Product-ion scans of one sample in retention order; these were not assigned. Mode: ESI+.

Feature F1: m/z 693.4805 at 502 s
693.477: 100.0

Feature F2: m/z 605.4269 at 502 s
605.426: 100.0

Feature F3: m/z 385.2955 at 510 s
385.294: 100.0 / 297.279: 12.0 / 327.288: 2.3 / 298.281: 2.0 / 324.325: 0.8

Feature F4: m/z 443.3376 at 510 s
443.335: 100.0 / 323.296: 10.4 / 324.299: 3.0

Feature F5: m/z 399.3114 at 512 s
399.307: 100.0 / 309.280: 27.9 / 310.283: 11.4

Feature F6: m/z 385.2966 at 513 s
385.294: 100.0 / 297.278: 26.1 / 298.282: 6.5 / 327.286: 3.9 / 328.292: 2.1 / 324.328: 1.2

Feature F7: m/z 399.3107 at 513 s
399.309: 100.0 / 309.280: 30.2 / 310.280: 9.1 / 311.280: 3.9 / 283.262: 3.4 / 287.191: 3.1 / 95.087: 2.7

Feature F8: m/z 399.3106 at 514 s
399.308: 100.0 / 309.279: 13.5 / 283.261: 4.2 / 310.281: 3.7

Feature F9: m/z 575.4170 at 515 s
575.413: 100.0 / 283.261: 10.3 / 215.127: 8.8 / 284.266: 3.4 / 541.339: 2.8

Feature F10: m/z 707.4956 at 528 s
707.491: 100.0

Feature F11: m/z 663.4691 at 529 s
663.467: 100.0 / 661.435: 1.1

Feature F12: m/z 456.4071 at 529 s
337.310: 100.0 / 338.313: 31.3 / 456.404: 14.1 / 109.104: 5.8 / 339.315: 5.6 / 97.104: 5.5

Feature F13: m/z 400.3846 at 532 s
311.296: 100.0 / 400.380: 55.5 / 341.306: 26.7 / 312.298: 20.8 / 342.308: 5.5 / 313.301: 2.4

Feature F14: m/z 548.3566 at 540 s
548.352: 100.0 / 545.844: 6.9 / 545.349: 4.0

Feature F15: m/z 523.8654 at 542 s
377.223: 100.0 / 133.087: 76.9 / 144.077: 65.7

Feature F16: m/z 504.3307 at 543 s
504.327: 100.0 / 177.111: 7.7 / 166.090: 6.6 / 144.075: 5.3

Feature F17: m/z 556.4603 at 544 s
283.262: 100.0 / 199.132: 55.5 / 556.454: 20.8 / 284.265: 18.9 / 200.136: 7.7 / 311.292: 5.8 / 297.279: 4.5 / 285.261: 4.4

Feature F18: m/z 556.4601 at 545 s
283.263: 100.0 / 199.133: 79.2 / 556.456: 27.0 / 284.267: 17.4 / 200.137: 9.1 / 311.287: 3.4

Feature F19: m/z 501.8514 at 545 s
133.084: 100.0 / 144.078: 90.5 / 177.111: 76.4

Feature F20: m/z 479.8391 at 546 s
479.302: 100.0

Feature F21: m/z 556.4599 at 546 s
283.262: 100.0 / 199.132: 63.6 / 556.460: 25.7 / 284.265: 23.6 / 340.321: 8.1 / 200.133: 7.6 / 285.269: 6.3 / 109.098: 5.3

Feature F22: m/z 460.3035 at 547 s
460.300: 100.0 / 177.110: 10.4 / 377.215: 9.6 / 333.189: 8.7

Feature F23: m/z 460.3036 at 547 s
460.299: 100.0 / 457.301: 8.8 / 457.798: 8.0 / 333.187: 6.9 / 233.067: 6.5

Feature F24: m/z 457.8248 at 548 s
277.096: 100.0 / 144.078: 91.7 / 233.074: 80.0 / 177.108: 79.5 / 199.092: 63.3 / 217.107: 62.2 / 310.279: 60.6

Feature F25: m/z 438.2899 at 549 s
438.289: 100.0 / 438.786: 63.1

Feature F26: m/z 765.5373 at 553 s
765.535: 100.0 / 764.482: 5.0 / 764.155: 4.9

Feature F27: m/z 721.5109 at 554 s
721.508: 100.0 / 720.126: 1.7 / 720.431: 1.6

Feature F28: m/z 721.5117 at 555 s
721.508: 100.0 / 144.078: 1.2

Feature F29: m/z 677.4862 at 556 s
677.483: 100.0

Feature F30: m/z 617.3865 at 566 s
617.383: 100.0 / 144.075: 40.3 / 133.084: 19.3 / 377.216: 18.9 / 166.091: 15.7 / 615.376: 13.3 / 199.095: 12.9 / 188.102: 12.5 / 333.187: 10.0 / 479.240: 9.1 / 243.120: 8.7 / 177.113: 8.4

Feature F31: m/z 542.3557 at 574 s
177.111: 100.0 / 333.186: 89.4 / 166.089: 81.5 / 377.215: 72.1 / 289.162: 63.5 / 188.102: 54.9 / 421.236: 54.5 / 144.075: 45.5 / 133.089: 43.8

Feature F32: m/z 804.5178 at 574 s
804.517: 100.0 / 144.077: 18.7 / 166.087: 8.0 / 133.088: 6.9 / 802.546: 5.6 / 377.220: 5.2

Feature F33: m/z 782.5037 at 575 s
782.500: 100.0 / 166.090: 8.9 / 144.075: 6.6 / 177.110: 6.2 / 133.085: 5.1 / 188.104: 3.9 / 344.262: 3.6 / 377.214: 3.5 / 333.189: 2.8 / 210.113: 2.6 / 232.132: 2.6 / 289.152: 2.3

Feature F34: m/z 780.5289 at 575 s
133.085: 100.0 / 144.074: 77.4 / 177.112: 62.5 / 166.089: 58.2 / 188.101: 47.6 / 377.216: 47.6 / 333.187: 36.4

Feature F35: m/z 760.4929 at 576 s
760.486: 100.0 / 144.076: 6.9 / 377.215: 5.2 / 166.087: 4.4 / 133.087: 3.5 / 210.114: 3.4 / 188.103: 3.2 / 177.111: 2.7 / 221.134: 2.2 / 333.186: 2.1 / 265.160: 1.7 / 757.479: 1.6 / 758.490: 1.6 / 485.347: 1.5 / 421.242: 1.5 / 757.977: 1.5 / 289.166: 1.3 / 232.124: 1.2

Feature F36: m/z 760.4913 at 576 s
760.490: 100.0 / 144.076: 7.7 / 177.111: 5.8 / 377.216: 5.0 / 133.085: 4.9 / 166.087: 3.3 / 188.101: 3.3 / 758.005: 2.6 / 421.246: 2.4 / 639.377: 2.2 / 413.293: 2.1 / 463.252: 2.1 / 501.337: 1.9 / 300.228: 1.9 / 333.185: 1.8 / 419.220: 1.7 / 210.115: 1.5

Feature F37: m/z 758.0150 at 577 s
133.086: 100.0 / 144.077: 84.9 / 166.090: 62.7 / 177.113: 52.4 / 221.135: 40.2 / 745.423: 30.3 / 300.225: 27.6 / 333.192: 27.4 / 188.102: 26.0 / 210.116: 24.7 / 254.140: 21.8 / 265.164: 19.3 / 377.217: 17.7 / 175.097: 17.1 / 322.240: 16.3 / 232.128: 15.2 / 421.242: 15.0 / 117.091: 13.3

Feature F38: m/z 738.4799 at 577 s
738.473: 100.0 / 166.090: 4.2 / 177.111: 4.2 / 133.084: 4.1 / 377.216: 3.7 / 188.104: 3.4 / 736.509: 2.6 / 144.075: 2.4 / 421.234: 2.2 / 736.964: 2.2 / 735.482: 2.0 / 232.127: 1.7 / 333.182: 1.6 / 735.998: 1.6 / 300.230: 1.4 / 613.348: 1.4 / 289.165: 1.3 / 735.436: 1.2

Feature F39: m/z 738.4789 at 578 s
738.474: 100.0 / 133.086: 6.5 / 377.217: 3.8 / 188.103: 3.7 / 144.077: 3.3 / 177.113: 3.2 / 735.524: 2.7 / 735.971: 2.5 / 210.118: 2.4 / 166.088: 2.3 / 736.528: 2.0 / 501.333: 1.8 / 333.189: 1.8 / 232.131: 1.5 / 289.156: 1.4 / 375.195: 1.3 / 276.157: 1.3 / 551.302: 1.3

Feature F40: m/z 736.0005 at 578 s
177.112: 100.0 / 144.077: 71.8 / 133.086: 67.4 / 166.088: 62.2 / 333.189: 39.2 / 188.103: 38.6 / 210.117: 30.7 / 232.129: 30.1 / 221.138: 27.5 / 377.225: 27.3 / 178.113: 16.6 / 322.238: 16.1 / 155.100: 15.5 / 124.074: 15.4 / 471.326: 15.3 / 179.125: 14.6 / 117.091: 13.6

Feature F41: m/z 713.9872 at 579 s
377.213: 100.0 / 133.086: 93.3 / 144.077: 70.9 / 177.113: 57.2 / 421.241: 52.9 / 166.088: 43.1 / 221.139: 39.4 / 313.310: 38.4 / 334.188: 32.2 / 188.102: 31.0 / 333.189: 31.0 / 134.089: 24.3 / 419.219: 24.1 / 122.062: 23.6 / 210.114: 22.8 / 276.156: 22.6 / 679.442: 19.3 / 357.340: 18.2

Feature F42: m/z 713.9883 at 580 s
177.113: 100.0 / 133.085: 85.0 / 144.075: 49.3 / 188.103: 41.9 / 221.136: 36.3 / 210.116: 36.1 / 232.126: 36.0 / 377.215: 30.2 / 166.089: 27.7 / 333.190: 26.0 / 331.165: 25.0 / 375.201: 24.3 / 117.091: 22.3 / 313.308: 19.4 / 254.140: 18.4 / 421.244: 18.4 / 378.217: 18.3 / 265.166: 17.2

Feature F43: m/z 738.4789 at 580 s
738.473: 100.0 / 735.523: 11.7 / 177.111: 8.0 / 736.517: 6.8 / 133.085: 5.3 / 413.285: 5.0 / 166.091: 4.7 / 144.079: 4.6

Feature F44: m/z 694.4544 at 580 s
694.447: 100.0 / 691.494: 9.1 / 692.493: 6.8 / 144.074: 4.1 / 133.087: 3.7 / 166.087: 3.5 / 177.111: 2.7 / 377.216: 2.6 / 657.375: 1.7 / 309.196: 1.6 / 188.101: 1.5 / 210.111: 1.5 / 333.190: 1.4 / 199.100: 1.4 / 232.131: 1.3

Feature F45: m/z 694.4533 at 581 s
694.447: 100.0 / 691.495: 6.1 / 144.075: 3.8 / 166.089: 3.6 / 133.086: 2.8 / 692.498: 2.6 / 377.215: 2.0 / 188.101: 1.9 / 177.113: 1.8 / 333.189: 1.6 / 232.127: 1.5 / 221.135: 1.4 / 421.246: 1.4 / 210.117: 1.2 / 287.141: 1.1 / 691.951: 1.0 / 265.158: 0.9 / 331.171: 0.8

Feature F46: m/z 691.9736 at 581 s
133.085: 100.0 / 177.110: 71.0 / 166.090: 63.4 / 144.076: 56.8 / 188.104: 52.2 / 333.187: 41.1 / 421.241: 40.6 / 377.215: 39.5 / 210.116: 25.8 / 221.137: 24.2 / 289.161: 23.7 / 300.224: 23.5 / 613.339: 20.4 / 117.091: 19.8 / 313.303: 18.6 / 155.096: 17.2 / 243.119: 16.0 / 463.254: 15.6

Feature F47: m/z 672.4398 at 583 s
672.436: 100.0 / 177.111: 4.6 / 133.085: 2.5 / 333.189: 2.4 / 144.077: 2.1 / 166.090: 1.7 / 377.215: 1.6 / 421.244: 1.4 / 378.217: 1.4 / 188.103: 1.2 / 669.418: 1.2 / 221.136: 1.1 / 669.934: 1.1 / 499.359: 1.1 / 639.367: 1.1 / 529.372: 1.0 / 375.197: 1.0 / 124.080: 0.9

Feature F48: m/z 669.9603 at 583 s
133.086: 100.0 / 144.076: 97.2 / 166.089: 90.7 / 177.111: 72.1 / 333.190: 72.1 / 377.212: 67.3 / 188.101: 59.2 / 421.239: 44.9 / 210.116: 36.6 / 146.087: 35.5 / 419.222: 31.8 / 134.088: 30.7 / 225.254: 24.9 / 463.253: 24.5 / 657.362: 24.2 / 441.323: 23.9 / 289.163: 23.5 / 221.140: 22.7

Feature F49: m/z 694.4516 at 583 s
694.447: 100.0 / 691.500: 31.7 / 692.498: 19.7 / 177.113: 4.9 / 144.075: 4.7 / 377.208: 3.7 / 232.129: 3.1 / 178.120: 2.8

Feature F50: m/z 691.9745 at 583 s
177.113: 100.0 / 133.087: 91.0 / 144.079: 48.8 / 421.243: 38.5 / 210.117: 36.9 / 221.137: 35.9

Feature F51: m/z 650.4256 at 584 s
650.421: 100.0 / 647.470: 12.8 / 648.471: 10.4 / 377.214: 4.0 / 133.085: 3.8 / 177.111: 2.7 / 166.089: 2.3 / 144.075: 2.2 / 333.184: 1.6 / 188.104: 1.6 / 221.137: 1.0 / 429.283: 1.0

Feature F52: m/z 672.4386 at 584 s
672.432: 100.0 / 166.088: 4.1 / 133.082: 4.0 / 177.111: 3.4 / 333.185: 3.3 / 243.115: 3.2 / 188.097: 2.1 / 210.116: 2.1

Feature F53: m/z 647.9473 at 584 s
144.077: 100.0 / 133.085: 74.6 / 177.111: 67.8 / 166.089: 57.7 / 377.216: 38.8 / 188.103: 29.3 / 333.190: 28.7 / 265.163: 27.7 / 375.195: 24.5 / 421.243: 24.5 / 221.140: 21.9 / 419.225: 21.7 / 613.346: 20.9 / 455.334: 17.9 / 287.146: 17.0 / 155.098: 16.7 / 117.090: 16.4 / 232.128: 16.0

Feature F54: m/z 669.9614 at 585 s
133.084: 100.0 / 177.109: 87.3 / 166.089: 65.3 / 377.211: 63.9 / 188.102: 50.4 / 333.190: 36.6 / 427.298: 33.3 / 144.075: 31.4

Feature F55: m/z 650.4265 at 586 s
650.419: 100.0 / 647.469: 27.8 / 648.471: 25.2 / 144.076: 5.1 / 133.085: 3.3 / 177.110: 2.9 / 166.087: 2.5 / 377.216: 2.3 / 421.239: 2.2 / 188.097: 2.0 / 333.182: 1.7 / 515.347: 1.3 / 221.132: 1.1

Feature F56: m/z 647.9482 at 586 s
133.085: 100.0 / 221.135: 69.8 / 144.077: 52.6 / 210.112: 45.6 / 166.090: 44.1 / 377.213: 43.2 / 177.112: 37.0 / 188.100: 34.8 / 421.242: 26.9

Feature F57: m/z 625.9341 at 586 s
177.112: 100.0 / 133.085: 94.6 / 144.075: 88.2 / 333.185: 79.2 / 166.087: 75.3 / 221.139: 53.0 / 188.103: 44.7 / 421.239: 44.0 / 471.314: 40.4 / 199.094: 37.8 / 613.349: 36.0 / 427.309: 35.5 / 289.161: 33.7 / 178.115: 32.6 / 377.210: 30.9 / 399.273: 27.5

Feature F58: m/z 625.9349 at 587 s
144.075: 100.0 / 133.086: 92.6 / 166.086: 63.5 / 377.212: 57.0 / 177.111: 50.0 / 333.186: 45.9 / 283.260: 43.0 / 188.099: 40.3 / 243.114: 35.9 / 287.150: 33.9 / 221.134: 28.0 / 210.115: 27.4 / 485.351: 23.3 / 289.160: 22.9 / 421.231: 20.0 / 375.196: 19.8 / 463.244: 18.2 / 399.264: 18.0

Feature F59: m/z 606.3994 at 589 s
606.395: 100.0 / 603.444: 97.7 / 604.447: 89.0 / 144.078: 4.6 / 177.110: 3.2 / 133.084: 2.3 / 377.213: 2.2

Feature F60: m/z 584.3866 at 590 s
584.383: 100.0 / 311.294: 10.2 / 199.133: 6.7 / 144.075: 4.1 / 312.296: 4.0 / 177.113: 3.4 / 133.086: 3.1 / 377.213: 2.7 / 166.088: 2.7 / 221.139: 2.3 / 333.184: 2.0 / 347.165: 2.0 / 284.261: 1.9 / 188.103: 1.8 / 200.137: 1.8 / 485.341: 1.8 / 378.214: 1.7 / 283.263: 1.6

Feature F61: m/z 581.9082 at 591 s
199.130: 100.0 / 133.085: 79.8 / 311.294: 78.1 / 177.111: 48.7 / 144.076: 40.4 / 333.193: 38.3 / 283.264: 37.5 / 166.086: 32.6 / 421.238: 31.6 / 377.213: 31.4 / 188.104: 26.7 / 312.296: 20.4 / 175.096: 17.4 / 579.505: 17.0 / 210.124: 16.4 / 569.308: 16.1 / 134.088: 15.9

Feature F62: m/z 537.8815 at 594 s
144.074: 100.0 / 177.110: 95.4 / 377.215: 47.8 / 133.085: 41.3 / 188.104: 33.3 / 166.087: 33.0 / 421.250: 25.4 / 289.163: 24.5

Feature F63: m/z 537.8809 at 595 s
535.273: 100.0 / 177.108: 82.0 / 166.088: 58.6 / 124.077: 57.4 / 536.278: 49.6 / 289.165: 46.9 / 377.212: 46.5 / 188.103: 42.2 / 133.085: 41.8

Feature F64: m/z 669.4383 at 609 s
133.085: 100.0 / 166.088: 95.8 / 144.074: 93.1 / 177.111: 90.7 / 421.235: 54.6 / 188.100: 51.5 / 499.366: 48.0 / 221.137: 38.2 / 289.167: 34.8 / 419.224: 34.8 / 232.132: 30.2 / 210.109: 29.2 / 333.190: 27.2 / 254.134: 26.5 / 595.332: 26.2

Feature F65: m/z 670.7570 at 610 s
670.752: 100.0 / 166.089: 12.1 / 133.086: 11.2 / 333.190: 9.9 / 144.075: 7.4 / 188.103: 6.8 / 377.214: 6.1 / 210.112: 6.0 / 421.239: 5.6 / 527.394: 5.6 / 177.110: 5.1 / 178.115: 5.1 / 289.166: 4.5 / 525.282: 4.5 / 221.133: 4.2 / 613.335: 4.2 / 551.306: 4.1 / 391.190: 3.9

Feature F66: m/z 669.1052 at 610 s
166.089: 100.0 / 177.111: 67.9 / 188.102: 52.2 / 133.086: 49.8 / 144.076: 36.1 / 377.216: 31.7 / 221.137: 24.6 / 657.355: 24.2 / 232.129: 22.4 / 421.235: 21.1 / 117.090: 16.1 / 333.190: 15.1 / 469.355: 15.0 / 309.188: 14.7 / 210.114: 14.5

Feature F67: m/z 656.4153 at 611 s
656.411: 100.0 / 144.076: 13.9 / 133.087: 13.6 / 377.217: 10.2 / 177.113: 10.1 / 210.114: 8.8 / 188.103: 7.4 / 254.147: 7.2 / 419.226: 6.4 / 166.087: 6.2 / 421.243: 6.2 / 333.190: 5.7 / 276.152: 5.2 / 557.393: 5.0 / 463.242: 4.9 / 485.337: 4.7 / 287.148: 4.3 / 380.278: 4.2

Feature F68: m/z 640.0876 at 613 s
177.110: 100.0 / 144.074: 85.6 / 133.084: 82.2 / 377.211: 67.0 / 166.088: 55.2 / 333.191: 47.4 / 188.102: 45.0 / 221.138: 32.0 / 289.161: 29.3 / 265.164: 25.6 / 210.115: 25.2 / 463.251: 24.7 / 421.238: 23.4 / 175.097: 22.4 / 481.257: 21.4 / 507.276: 20.5

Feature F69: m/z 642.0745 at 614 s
642.066: 100.0 / 144.075: 36.1 / 166.089: 28.1 / 177.110: 23.7 / 133.084: 22.5 / 188.101: 17.4 / 421.235: 16.7 / 333.184: 15.4 / 221.134: 11.6 / 243.117: 11.5 / 543.383: 10.4 / 289.166: 10.3 / 254.138: 9.8 / 377.214: 9.1 / 613.333: 8.8 / 471.318: 8.7 / 463.240: 7.4

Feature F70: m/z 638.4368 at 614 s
177.112: 100.0 / 133.085: 86.1 / 144.076: 84.6 / 166.089: 62.6 / 377.212: 50.7 / 188.103: 47.5 / 210.116: 40.2 / 421.239: 40.1 / 221.135: 39.6 / 333.186: 34.7 / 102.070: 26.8 / 551.305: 26.8 / 419.223: 23.5 / 155.095: 22.4 / 134.087: 21.7 / 501.322: 20.2 / 435.212: 19.3 / 178.111: 19.0

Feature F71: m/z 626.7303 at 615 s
626.722: 100.0 / 144.074: 16.8 / 177.109: 13.7 / 133.086: 12.1 / 166.086: 9.0 / 377.215: 8.5 / 333.186: 7.2 / 199.094: 6.3 / 232.128: 6.2 / 421.236: 6.0 / 188.100: 5.6 / 378.222: 4.5 / 463.253: 4.4 / 419.224: 4.4 / 485.346: 4.1 / 483.366: 4.1 / 469.348: 4.0 / 611.324: 3.8

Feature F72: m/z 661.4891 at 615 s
661.483: 100.0 / 641.395: 3.7

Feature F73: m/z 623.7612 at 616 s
144.076: 100.0 / 166.087: 68.6 / 177.111: 66.9 / 133.085: 66.3 / 188.101: 64.9 / 333.186: 46.4 / 221.139: 39.8 / 421.229: 36.0 / 419.222: 24.5 / 210.114: 23.6 / 613.340: 23.3 / 124.079: 22.1 / 557.413: 21.0 / 232.127: 20.8 / 443.292: 20.2 / 463.256: 19.4 / 499.357: 19.3 / 377.212: 19.1

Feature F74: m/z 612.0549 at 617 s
612.050: 100.0 / 133.086: 15.9 / 177.113: 13.2 / 166.089: 9.8 / 144.076: 8.8 / 188.100: 6.9 / 421.238: 6.6 / 377.210: 6.4 / 117.091: 5.4 / 221.137: 5.3 / 333.188: 4.1 / 471.334: 4.1 / 178.112: 3.6 / 232.128: 3.6 / 371.231: 3.6

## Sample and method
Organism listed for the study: Homo sapiens
Instrument: maXis
Health: no asthma
Material: child mattress dust
Dataset: Mattress Dust
MassIVE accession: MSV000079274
